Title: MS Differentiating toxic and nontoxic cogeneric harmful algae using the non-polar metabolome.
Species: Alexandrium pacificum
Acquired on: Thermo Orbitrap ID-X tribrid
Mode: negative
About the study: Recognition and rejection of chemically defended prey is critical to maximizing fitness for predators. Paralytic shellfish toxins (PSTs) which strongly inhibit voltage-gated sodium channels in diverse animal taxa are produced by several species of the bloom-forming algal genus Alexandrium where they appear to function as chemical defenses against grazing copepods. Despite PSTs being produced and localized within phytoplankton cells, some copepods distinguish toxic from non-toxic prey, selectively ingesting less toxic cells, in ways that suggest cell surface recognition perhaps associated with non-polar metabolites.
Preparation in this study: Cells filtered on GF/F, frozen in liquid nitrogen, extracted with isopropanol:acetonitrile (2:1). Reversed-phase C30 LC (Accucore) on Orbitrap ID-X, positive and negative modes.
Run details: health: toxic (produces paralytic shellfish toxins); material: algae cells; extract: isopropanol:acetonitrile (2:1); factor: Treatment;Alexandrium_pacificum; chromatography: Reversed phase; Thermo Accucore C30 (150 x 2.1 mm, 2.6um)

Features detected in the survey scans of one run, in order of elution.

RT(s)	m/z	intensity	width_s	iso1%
102	651.300	1.6e5	6	-
102	543.355	1.5e5	23	-
102	523.347	1.3e5	9	-
102	525.306	1.3e5	12	-
102	514.348	1.2e5	22	-
102	371.280	6.0e5	9	-
102	674.352	5.3e5	8	31
102	546.345	4.4e5	8	33
103	1167.732	8.8e5	6	76
103	539.360	4.0e5	34	-
103	720.344	1.6e5	6	-
104	596.336	4.6e5	8	42
104	886.551	4.0e5	5	50
104	424.315	2.1e5	18	-
104	515.360	1.4e5	27	-
104	447.255	1.3e5	5	-
104	405.017	1.2e5	14	-
104	293.180	8.7e5	6	16
104	562.253	7.5e5	7	26
104	327.254	6.7e5	7	19
104	365.269	6.4e5	6	23
104	425.291	4.2e5	49	-
104	457.318	3.9e5	14	28
104	469.318	3.6e5	42	41
104	569.369	2.9e5	30	44
104	465.323	2.9e5	10	28
104	555.353	2.2e5	17	48
104	611.379	1.6e5	24	37
104	683.401	1.5e5	8	-
104	1144.680	1.3e5	4	95
105	439.307	5.8e5	13	-
105	559.312	4.5e5	7	28
105	385.259	3.7e5	7	23
105	340.257	2.4e5	9	-
105	446.245	2.2e5	6	37
105	393.228	1.8e5	4	-
105	357.301	1.7e5	17	-
105	173.435	1.7e5	15	-
105	551.360	1.5e5	34	-
105	372.283	1.5e5	7	-
105	666.386	3.7e5	8	37
105	513.344	3.1e5	27	-
105	451.307	2.2e5	9	-
105	557.369	2.0e5	17	-
105	585.364	1.6e5	18	-
105	774.452	1.4e5	3	-
105	556.393	1.4e5	7	-
105	291.008	1.2e5	43	-
106	703.439	4.3e5	4	51
106	577.301	3.7e5	5	33
106	421.220	3.1e5	4	36
106	608.243	2.0e5	4	-
106	581.369	1.7e5	16	-
106	673.415	1.3e5	3	-
107	392.247	7.5e5	7	27
107	250.145	5.4e5	5	17
107	429.322	3.6e5	10	-
107	525.344	2.5e5	18	-
107	504.147	2.0e5	4	-
107	712.947	7.0e5	9	-
107	423.312	6.7e5	26	-
107	311.259	4.4e5	5	23
107	447.221	2.1e5	5	-
107	653.301	1.4e5	8	-
107	641.390	1.4e5	17	-
108	439.343	4.8e5	6	-
108	520.350	4.2e5	6	-
108	170.833	3.5e5	6	-
108	200.859	2.3e5	5	-
108	1465.970	2.2e5	52	-
108	308.998	1.7e5	25	-
108	243.197	1.3e5	9	-
109	691.349	3.9e5	8	50
109	611.356	1.4e5	4	-
109	313.239	4.8e5	11	-
109	443.302	2.7e5	11	25
109	371.316	2.5e5	8	-
109	805.326	1.3e5	7	-
110	383.259	4.1e5	5	33
110	443.338	3.1e5	18	27
110	449.236	2.6e5	5	-
110	655.406	1.3e5	33	-
110	341.269	6.1e5	8	22
110	483.333	5.0e5	30	41
110	423.236	4.2e5	6	25
110	379.285	3.8e5	7	35
110	509.349	3.2e5	25	31
110	313.275	2.4e5	6	-
110	507.274	2.0e5	8	-
111	506.162	3.2e5	5	-
111	608.380	2.8e5	6	30
111	537.381	2.6e5	11	-
111	641.336	2.4e5	11	-
111	156.981	1.7e5	7	-
111	599.380	1.7e5	18	-
111	489.269	1.5e5	4	-
111	159.975	4.8e5	11	-
111	706.474	2.7e5	4	-
111	471.333	2.0e5	36	-
111	418.263	1.8e5	4	-
111	540.364	1.3e5	28	-
112	449.164	4.0e5	4	30
112	458.236	2.1e5	4	-
112	395.244	2.0e5	7	-
112	397.169	1.7e5	3	-
112	701.210	1.4e5	4	-
112	257.213	4.9e5	7	19
112	527.360	4.5e5	15	30
112	353.212	4.2e5	5	28
112	438.331	2.5e5	7	-
112	395.153	2.5e5	6	-
112	529.376	1.4e5	8	-
113	861.434	1.8e5	5	52
113	478.129	1.5e5	3	-
113	1023.732	1.4e5	3	73
114	498.353	2.3e5	28	-
114	826.460	1.8e5	6	48
114	525.254	1.6e5	8	-
114	609.328	8.1e5	5	39
114	869.548	5.2e5	7	47
114	341.175	2.8e5	6	-
114	755.407	1.7e5	4	-
115	477.126	7.4e5	5	-
115	823.542	4.9e5	7	48
115	457.354	2.3e5	22	-
115	461.268	2.3e5	6	-
115	613.395	2.1e5	19	-
115	413.177	2.0e5	4	-
115	1263.360	1.3e5	4	95
115	1001.386	1.2e5	3	-
115	491.194	3.5e5	3	-
115	537.184	2.4e5	5	-
115	580.361	1.8e5	4	-
115	919.414	1.6e5	4	-
116	337.205	6.8e5	5	19
116	307.195	4.3e5	6	-
116	483.274	2.6e5	7	-
116	299.099	1.8e5	11	-
116	737.172	1.7e5	5	65
116	672.185	2.9e5	6	-
116	264.161	2.4e5	9	-
116	383.223	2.3e5	5	-
116	172.830	1.9e5	3	-
116	168.836	1.9e5	12	-
116	299.259	1.4e5	7	-
116	328.257	1.3e5	8	-
117	373.111	8.1e5	3	-
117	897.372	4.7e5	3	72
117	536.345	4.5e5	6	29
117	341.212	8.9e5	4	25
118	1158.552	3.0e5	3	76
118	1300.544	1.4e5	3	-
118	391.001	1.4e5	39	-
119	327.254	5.3e5	10	-
119	449.328	1.7e5	13	-
119	711.432	1.4e5	7	-
119	229.196	1.4e5	4	-
119	583.385	2.8e5	32	-
119	479.339	2.5e5	35	-
119	539.321	2.1e5	3	-
119	762.553	1.9e5	2	-
119	393.301	1.8e5	15	-
119	481.300	1.7e5	4	-
119	625.395	1.7e5	6	-
120	716.393	5.4e5	4	60
120	509.290	4.5e5	6	42
120	476.303	3.0e5	4	-
120	495.334	2.7e5	25	-
120	699.380	2.4e5	5	-
120	477.253	1.5e5	3	-
120	588.375	1.4e5	6	-
120	271.228	6.5e5	7	-
120	1513.099	3.4e5	4	93
120	526.334	2.1e5	5	-
120	421.260	1.8e5	6	-
120	1665.958	1.5e5	17	-
121	524.337	8.2e5	5	-
121	523.348	4.2e5	7	39
121	369.243	2.6e5	4	-
121	429.286	2.4e5	6	-
121	1091.720	1.9e5	4	-
121	559.327	1.5e5	10	-
121	602.352	7.2e5	7	30
121	553.376	3.6e5	31	-
121	381.231	2.7e5	4	-
121	1654.090	1.9e5	4	97
122	484.373	5.8e5	14	17
122	709.384	5.3e5	7	43
122	629.348	2.9e5	6	38
122	669.422	2.0e5	24	-
122	736.505	2.0e5	2	-
122	735.504	1.9e5	18	-
122	649.432	1.6e5	6	-
122	648.344	1.5e5	6	-
122	668.446	1.3e5	12	-
122	437.328	6.9e5	23	-
122	333.220	2.9e5	5	-
122	542.379	1.6e5	13	-
122	355.019	1.5e5	54	-
123	594.386	8.9e5	4	32
